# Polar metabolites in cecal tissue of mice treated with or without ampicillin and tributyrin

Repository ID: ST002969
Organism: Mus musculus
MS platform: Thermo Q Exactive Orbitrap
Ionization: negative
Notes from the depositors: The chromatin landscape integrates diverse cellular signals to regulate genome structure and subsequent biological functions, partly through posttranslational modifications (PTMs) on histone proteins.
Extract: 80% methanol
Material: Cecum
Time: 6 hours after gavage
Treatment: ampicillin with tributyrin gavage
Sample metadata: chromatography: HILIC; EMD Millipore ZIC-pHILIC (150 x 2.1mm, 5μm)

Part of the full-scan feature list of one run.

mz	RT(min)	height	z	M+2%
325.202	5.40	6.4e4	-	-
595.385	5.40	3.6e5	-	-
461.997	5.40	1.8e5	-	-
484.155	5.40	1.4e5	-	-
600.049	5.40	8.3e4	1	84
658.336	5.40	6.7e4	1	-
645.022	5.40	6.7e4	1	98
635.136	5.40	6.3e4	-	-
633.139	5.40	6.2e4	-	-
399.001	5.43	4.3e5	-	-
61.008	5.43	1.5e5	-	-
114.020	5.43	1.4e5	-	-
113.061	5.43	9.2e4	-	-
59.985	5.43	8.7e4	-	-
430.984	5.43	8.4e4	-	-
210.044	5.43	7.4e4	-	-
791.022	5.43	9.8e4	-	-
589.031	5.43	6.2e4	-	-
157.050	5.46	5.2e5	1	-
202.108	5.46	3.4e5	1	-
744.117	5.46	5.3e5	-	-
483.152	5.46	5.2e5	-	-
793.019	5.46	1.9e5	1	76
544.962	5.46	1.6e5	1	-
596.388	5.46	1.2e5	-	-
797.014	5.46	8.4e4	-	-
715.230	5.46	7.6e4	-	-
587.034	5.46	7.0e4	-	-
144.955	5.49	1.9e5	-	-
400.004	5.49	6.9e4	-	-
200.039	5.49	6.2e4	-	-
746.114	5.49	5.5e5	1	34
749.011	5.49	4.7e5	1	17
173.997	5.52	4.7e5	2	-
91.030	5.52	3.6e5	-	-
261.134	5.52	2.8e5	1	-
269.045	5.52	2.7e5	1	-
242.070	5.52	1.3e5	-	-
350.108	5.52	6.0e4	-	-
477.104	5.52	3.0e5	1	-
600.324	5.52	2.4e5	1	-
745.120	5.52	1.8e5	-	-
522.118	5.52	1.5e5	-	-
583.325	5.52	7.4e4	-	-
666.287	5.52	6.6e4	-	-
474.964	5.52	6.5e4	-	-
476.961	5.52	6.2e4	-	-
617.273	5.55	3.9e5	1	-
864.293	5.55	9.7e4	1	-
234.064	5.58	3.4e5	-	-
270.125	5.58	2.3e5	-	-
72.989	5.58	1.7e5	-	-
314.115	5.58	8.3e4	-	-
351.018	5.58	8.1e4	-	-
469.136	5.58	1.3e5	-	-
697.212	5.58	9.5e4	-	-
445.114	5.58	6.6e4	-	-
349.106	5.61	5.8e5	-	-
350.098	5.61	1.4e5	1	-
233.039	5.61	1.4e5	-	-
453.286	5.61	3.6e5	-	-
507.223	5.61	3.5e5	-	-
665.283	5.61	1.8e5	-	-
236.093	5.64	2.2e5	-	-
247.072	5.64	2.1e5	2	-
206.082	5.64	1.1e5	-	-
407.280	5.64	9.4e4	1	-
517.229	5.64	4.8e5	1	-
520.268	5.64	1.6e5	-	-
663.268	5.64	1.1e5	1	-
544.268	5.64	8.4e4	-	-
615.317	5.64	7.8e4	-	-
91.030	5.67	5.5e5	1	-
120.057	5.67	4.1e5	-	-
82.030	5.67	3.7e5	-	-
134.036	5.67	3.6e5	-	-
68.014	5.67	3.5e5	-	-
133.052	5.67	3.1e5	-	-
131.036	5.67	2.9e5	-	-
130.041	5.67	2.9e5	-	-
118.041	5.67	2.5e5	-	-
136.052	5.67	2.3e5	-	-
148.052	5.67	2.3e5	-	-
123.056	5.67	2.3e5	-	-
122.036	5.67	2.2e5	-	-
147.068	5.67	2.2e5	-	-
124.052	5.67	2.2e5	-	-
138.067	5.67	2.0e5	-	-
108.057	5.67	1.8e5	-	-
105.046	5.67	1.8e5	-	-
163.062	5.67	1.7e5	-	-
186.078	5.67	1.7e5	-	-
108.020	5.67	1.7e5	-	-
134.072	5.67	1.7e5	-	-
172.063	5.67	1.4e5	-	-
96.057	5.67	1.3e5	-	-
144.057	5.67	1.2e5	-	-
177.078	5.67	1.2e5	-	-
234.566	5.67	1.1e5	-	-
149.047	5.67	1.1e5	-	-
